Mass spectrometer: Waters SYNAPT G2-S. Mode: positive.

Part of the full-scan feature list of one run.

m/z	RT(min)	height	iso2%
346.223	2.79	1.2e4	-
463.087	2.79	1.0e4	-
267.137	2.81	1.7e4	-
175.149	2.83	2.5e4	-
309.145	2.88	4.4e4	-
177.164	2.91	3.5e4	-
271.060	2.91	2.5e4	-
411.199	2.91	2.1e4	-
273.076	2.95	2.0e5	-
471.090	2.95	1.6e4	-
466.134	2.95	1.2e4	-
449.108	2.95	1.2e4	-
118.066	2.96	1.3e4	-
146.060	2.96	1.3e4	-
186.113	2.99	2.3e4	-
266.138	3.01	7.6e3	-
200.128	3.03	1.3e4	-
240.121	3.03	1.1e4	-
447.092	3.04	1.7e4	-
416.264	3.06	2.6e4	-
251.162	3.06	9.3e3	-
237.149	3.06	9.0e3	-
131.050	3.09	2.2e5	-
103.055	3.09	1.2e5	-
228.063	3.09	3.5e4	-
654.176	3.09	2.1e4	-
449.103	3.09	1.7e4	-
118.066	3.09	1.2e4	-
206.082	3.09	8.4e3	-
273.076	3.13	2.1e4	-
297.145	3.15	9.1e4	-
319.127	3.15	1.7e4	-
192.102	3.15	1.3e4	-
255.134	3.15	1.3e4	-
237.124	3.15	7.6e3	-
255.066	3.20	4.0e4	-
372.238	3.21	2.2e4	-
278.137	3.23	1.5e4	-
238.144	3.23	1.3e4	-
156.066	3.23	1.0e4	-
163.112	3.23	8.2e3	-
287.055	3.26	9.1e3	-
507.113	3.31	2.0e4	-
256.155	3.31	9.9e3	-
459.129	3.33	1.5e4	-
239.139	3.36	1.9e4	-
134.097	3.36	8.6e3	-
342.055	3.48	8.5e3	-
216.139	3.50	8.5e4	-
150.092	3.50	3.7e4	-
201.115	3.50	1.6e4	-
234.149	3.50	7.3e3	-
209.118	3.50	7.2e3	-
245.096	3.55	7.2e4	4
519.113	3.58	1.4e5	4
271.060	3.58	3.1e4	3
175.148	3.58	1.5e4	-
409.183	3.58	1.3e4	-
541.095	3.58	7.2e3	-
303.132	3.72	2.3e4	-
281.150	3.72	9.4e3	-
270.170	3.75	1.5e5	-
252.160	3.75	1.1e5	-
292.152	3.75	5.7e4	-
177.128	3.75	2.7e4	-
293.136	3.75	1.8e4	-
235.133	3.75	1.4e4	-
135.117	3.75	1.2e4	-
153.128	3.75	1.0e4	-
149.133	3.75	8.6e3	-
206.154	3.75	7.7e3	-
299.055	3.77	8.4e3	-
234.149	3.82	2.5e4	-
203.110	3.83	7.8e3	-
397.183	4.07	3.3e4	4
195.138	4.07	2.4e4	-
264.121	4.07	1.3e4	-
135.117	4.07	7.8e3	-
299.055	4.44	9.4e3	-
255.066	4.51	3.4e4	-
412.143	4.51	1.0e4	-
257.081	4.54	1.1e4	-
445.113	4.71	1.4e4	6
374.254	4.87	1.6e4	3
445.204	5.04	7.5e3	-
200.129	5.04	7.4e3	-
271.097	5.21	1.7e4	-
251.162	5.35	6.0e4	-
271.060	5.48	2.2e4	-
705.381	5.53	6.8e4	-
374.254	5.53	3.8e4	-
934.665	5.62	2.7e4	-
1097.371	5.83	3.0e4	-
1036.461	5.83	2.1e4	-
982.014	5.83	2.0e4	-
982.332	5.85	6.6e4	-
982.384	5.85	6.0e4	-
1037.073	5.85	4.3e4	-
1100.015	5.85	1.5e4	-
1099.780	5.85	1.4e4	-
982.699	5.85	9.5e3	-
984.225	5.85	9.5e3	-
1098.723	5.85	7.3e3	-
1101.310	5.87	1.1e5	-
1040.183	5.87	1.1e5	-
1101.252	5.87	9.3e4	-
1170.017	5.87	8.9e4	-
1169.952	5.87	5.7e4	-
936.215	5.87	3.8e4	-
891.776	5.87	2.4e4	-
891.870	5.87	1.8e4	-
1100.193	5.87	1.7e4	-
1038.960	5.87	1.4e4	-
1100.078	5.87	1.3e4	-
1168.517	5.87	1.1e4	-
936.016	5.87	9.4e3	-
1038.680	5.87	7.9e3	-
985.594	5.88	1.2e5	-
985.753	5.88	6.5e4	-
1101.135	5.88	5.0e4	-
936.165	5.88	3.1e4	-
1039.960	5.88	3.1e4	-
1101.016	5.88	3.1e4	-
985.276	5.88	2.6e4	-
1100.956	5.88	2.6e4	-
1169.767	5.88	2.4e4	-
891.825	5.88	2.2e4	-
935.463	5.88	1.9e4	-
891.729	5.88	1.7e4	-
891.681	5.88	1.4e4	-
936.063	5.88	1.1e4	-
984.328	5.88	8.2e3	-
1099.482	5.88	8.0e3	-
1107.312	5.88	7.4e3	-
1039.515	5.90	6.0e4	-
1100.427	5.90	5.6e4	-
1169.141	5.90	4.9e4	-
984.752	5.90	4.5e4	-
1039.737	5.90	3.5e4	-
985.641	5.92	3.4e5	-
1040.404	5.92	3.1e5	-
1170.390	5.92	2.9e5	-
1101.486	5.92	2.9e5	-
1040.459	5.92	2.8e5	-
1101.368	5.92	2.8e5	-
1101.668	5.92	2.8e5	-
1040.015	5.92	2.4e5	-
985.698	5.92	2.4e5	-
1040.239	5.92	2.3e5	-
1170.515	5.92	2.3e5	-
1101.429	5.92	2.3e5	-
984.799	5.92	2.3e5	-
1170.455	5.92	2.2e5	-
1101.604	5.92	2.2e5	-
1101.543	5.92	2.1e5	-
984.857	5.92	2.1e5	-
1170.140	5.92	2.0e5	-
1100.718	5.92	2.0e5	-
1039.340	5.92	1.9e5	-
1039.402	5.92	1.8e5	-
985.488	5.92	1.7e5	-
1100.484	5.92	1.7e5	-
1100.660	5.92	1.6e5	-
985.911	5.92	1.6e5	-
1039.566	5.92	1.6e5	-
1040.682	5.92	1.5e5	-
1100.777	5.92	1.5e5	-
936.416	5.92	1.4e5	-
1170.203	5.92	1.4e5	-
1169.012	5.92	1.3e5	-
985.436	5.92	1.3e5	-
1169.328	5.92	1.3e5	-
936.465	5.92	1.2e5	-
1100.838	5.92	1.2e5	-
985.012	5.92	1.1e5	-
1101.900	5.92	1.1e5	-
984.643	5.92	1.1e5	-
1169.077	5.92	1.0e5	-
936.518	5.92	1.0e5	-
1102.024	5.92	8.7e4	-
935.864	5.92	8.0e4	-
1170.763	5.92	7.8e4	-
1039.187	5.92	7.8e4	-
935.817	5.92	7.7e4	-
985.330	5.92	7.6e4	-
1101.957	5.92	7.4e4	-
1040.845	5.92	7.2e4	-
982.172	5.92	7.0e4	-
1039.622	5.92	7.0e4	-
1040.962	5.92	7.0e4	-
1100.899	5.92	6.8e4	-
935.613	5.92	6.8e4	-
985.962	5.92	6.7e4	-
985.383	5.92	6.6e4	-
935.411	5.92	6.5e4	-
935.765	5.92	6.3e4	-
935.560	5.92	5.9e4	-
1170.830	5.92	5.9e4	-
1168.894	5.92	5.7e4	-
984.434	5.92	5.6e4	-
891.917	5.92	5.6e4	-
1099.816	5.92	4.7e4	-
891.968	5.92	4.3e4	-
935.972	5.92	3.8e4	-
1099.726	5.92	3.7e4	-
936.819	5.92	3.6e4	-
1102.324	5.92	3.3e4	-
981.965	5.92	3.2e4	-
1047.683	5.92	3.2e4	-
1097.307	5.92	3.1e4	-
1099.657	5.92	2.9e4	-
1177.262	5.92	2.8e4	-
1047.749	5.92	2.6e4	-
1176.510	5.92	2.2e4	-
1168.391	5.92	2.2e4	-
1099.955	5.92	2.1e4	-
1170.266	5.96	2.0e5	-
1101.192	5.96	1.7e5	-
1169.262	5.96	1.4e5	-
1100.603	5.96	1.4e5	-
1170.644	5.96	1.3e5	-
1170.079	5.96	1.3e5	-
985.541	5.96	1.1e5	-
1100.542	5.96	9.2e4	-
1169.202	5.96	8.9e4	-
1102.076	5.96	7.6e4	-
1098.135	5.96	6.0e4	-
984.698	5.96	4.8e4	-
1039.236	5.96	4.4e4	-
1038.718	5.96	3.9e4	-
1039.124	5.96	3.0e4	-
1167.012	5.96	2.9e4	-
1040.575	5.98	1.5e5	-
1040.295	5.98	1.5e5	-
985.805	5.98	8.4e4	-
1100.364	5.98	7.0e4	-
1170.895	5.98	6.2e4	-
1166.705	5.98	5.1e4	-
1040.901	5.98	4.5e4	-
1099.602	5.98	3.9e4	-
935.713	5.98	3.4e4	-
1102.365	5.98	3.1e4	-
1168.268	5.98	2.9e4	-
1107.964	5.98	2.9e4	-
1040.798	6.00	8.8e4	-
984.908	6.00	6.9e4	-
1039.844	6.00	6.5e4	-
1169.452	6.00	5.2e4	-
1177.389	6.00	2.9e4	-
936.664	6.02	4.1e4	-
1168.828	6.02	2.6e4	-
1170.855	6.03	5.2e4	-
982.113	6.05	2.5e4	-
1112.492	6.07	3.5e4	-
1182.027	6.07	3.2e4	-
1171.451	6.07	3.0e4	-
1112.373	6.08	7.3e4	-
1181.895	6.08	4.2e4	-
1128.371	6.08	1.6e4	-
1169.388	6.10	2.7e4	-
1182.144	6.12	4.0e4	-
1112.142	6.12	3.2e4	-
1038.209	6.12	1.9e4	-
1100.600	6.12	1.2e4	-
1050.475	6.15	3.3e4	-
1170.146	6.22	4.5e4	-
1036.622	6.22	1.3e4	-
1101.732	6.23	4.5e4	-
1100.659	6.23	3.0e4	-
1170.452	6.23	1.5e4	-
985.597	6.23	1.2e4	-
218.154	6.27	3.5e4	-
1181.962	6.27	1.5e4	-
1039.943	6.28	1.1e4	-
1101.425	6.30	2.5e4	-
1101.763	6.30	2.4e4	-
1169.320	6.32	2.0e4	-
1187.012	6.32	9.2e3	-
1166.516	6.34	1.9e4	-
1170.085	6.34	1.3e4	-
1101.660	6.37	1.6e4	-
1039.337	6.37	9.2e3	-
1170.383	6.37	9.1e3	-
1040.233	6.39	2.1e4	-
1101.370	6.39	1.0e4	-
1097.961	6.39	9.1e3	-
462.267	6.40	8.0e3	-
1170.645	6.44	2.2e4	-
1166.089	6.44	9.0e3	-
1100.895	6.44	8.2e3	-
1170.197	6.48	1.4e4	-
1169.451	6.50	3.6e4	-
1040.404	6.55	2.4e4	-
985.801	6.55	1.1e4	-
1039.511	6.55	9.3e3	-
1101.434	6.57	3.6e4	-
1170.382	6.57	2.1e4	-
1166.337	6.57	8.9e3	-
1169.444	6.57	8.8e3	-
1036.743	6.59	7.6e3	-
1036.791	6.60	7.8e3	-
1040.330	6.62	1.1e4	-
1170.517	6.75	1.0e4	-
1166.520	6.75	9.6e3	-
1166.155	6.75	7.4e3	-
1169.391	6.80	2.4e4	-
1170.007	6.80	1.6e4	-
1181.839	6.80	1.1e4	-
943.526	6.84	1.2e5	-
1170.198	6.84	7.6e3	-
1101.608	6.92	1.7e4	-
1069.557	7.09	2.7e4	19
346.168	7.11	1.0e4	-
230.248	7.26	1.4e4	-
338.267	7.36	8.1e3	-
974.495	7.53	7.6e3	16
337.105	7.56	2.2e4	-
354.285	7.64	1.2e4	-
304.300	7.73	2.6e4	-
258.280	7.75	1.4e4	-
520.340	7.84	3.1e4	-
520.340	7.95	5.0e5	-
542.322	7.95	3.9e4	-
332.332	7.96	3.4e4	-
332.332	8.03	9.0e4	2
365.136	8.11	1.1e4	-
332.331	8.15	4.1e5	2
240.269	8.15	1.0e4	-
402.358	8.16	2.3e4	-
421.232	8.16	2.3e4	3
399.251	8.16	1.7e4	-
437.207	8.16	7.5e3	-
489.209	8.18	1.3e4	-
505.183	8.18	1.1e4	-
644.458	8.18	9.7e3	8
496.340	8.20	1.6e5	-
335.126	8.20	1.9e4	-
600.432	8.20	1.1e4	8
518.322	8.20	9.3e3	-
688.483	8.20	8.1e3	9
517.334	8.22	1.2e4	-
556.405	8.22	9.0e3	8
284.332	8.23	4.6e4	2
522.355	8.32	5.7e4	4
326.378	8.32	3.6e4	-
482.360	8.36	1.0e4	-
360.363	8.42	2.4e4	4
360.363	8.54	8.7e4	3
430.389	8.57	1.8e4	-
312.363	8.63	7.2e3	-
556.441	8.75	1.2e4	-
512.415	8.77	1.2e4	-
468.389	8.77	1.2e4	-
363.310	8.79	1.3e4	-
407.336	8.79	1.0e4	-
269.100	8.86	1.3e4	-
388.394	8.87	9.6e3	-
377.326	9.06	9.9e3	-
421.352	9.06	7.7e3	-
792.589	9.11	2.7e4	11
814.572	9.11	9.7e3	19
726.535	9.29	8.9e3	12
770.561	9.29	8.2e3	9
682.508	9.31	9.2e3	9
391.341	9.32	7.6e3	-
429.239	9.93	2.9e4	-
413.266	9.93	2.5e4	-
393.297	9.95	1.1e4	-
338.342	10.15	1.5e4	-
593.441	10.35	8.6e3	-
457.271	10.37	9.7e3	9
441.297	10.37	9.4e3	6
550.628	10.49	6.4e4	7
870.650	10.58	7.3e3	13
826.624	10.62	9.6e3	13
509.324	10.63	4.4e4	12
493.350	10.63	2.3e4	7
327.253	10.63	1.3e4	-
488.394	10.63	9.5e3	-
782.598	10.69	9.2e3	13
738.572	10.72	8.5e3	12
593.418	11.02	7.2e3	16
663.453	11.09	2.8e4	11
701.409	11.09	1.8e4	15
685.435	11.09	1.7e4	9
537.355	11.53	9.1e4	10
521.381	11.53	3.7e4	6
516.426	11.53	2.5e4	5
355.284	11.53	1.5e4	-
1019.773	11.53	8.3e3	-
327.253	11.53	7.5e3	-
782.568	11.93	1.5e4	12
522.597	12.58	1.3e4	8
818.605	12.78	2.4e4	15
565.386	12.83	6.5e4	10
549.413	12.83	2.5e4	6
544.457	12.83	1.9e4	4
355.284	12.83	8.4e3	3
792.590	12.85	1.3e5	11
814.572	12.93	8.9e3	-
